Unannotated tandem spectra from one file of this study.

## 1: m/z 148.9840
98.984: 100
80.973: 41
62.963: 24

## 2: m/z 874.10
46.000: 100
369.900: 100
281.700: 82
130.000: 69
88.000: 61
247.100: 55
45.000: 51
63.900: 47
123.900: 43
109.000: 33
337.400: 33
824.100: 33
552.800: 31
344.400: 28
44.900: 27
62.000: 27
325.800: 26

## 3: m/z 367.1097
165.070: 100
166.096: 100
187.058: 100
247.075: 100
316.107: 100
187.060: 85
70.040: 82
272.105: 76
169.048: 73
316.106: 71
167.107: 66
186.052: 66
109.045: 61
91.054: 61
77.039: 53
95.049: 52
183.061: 51
152.062: 51
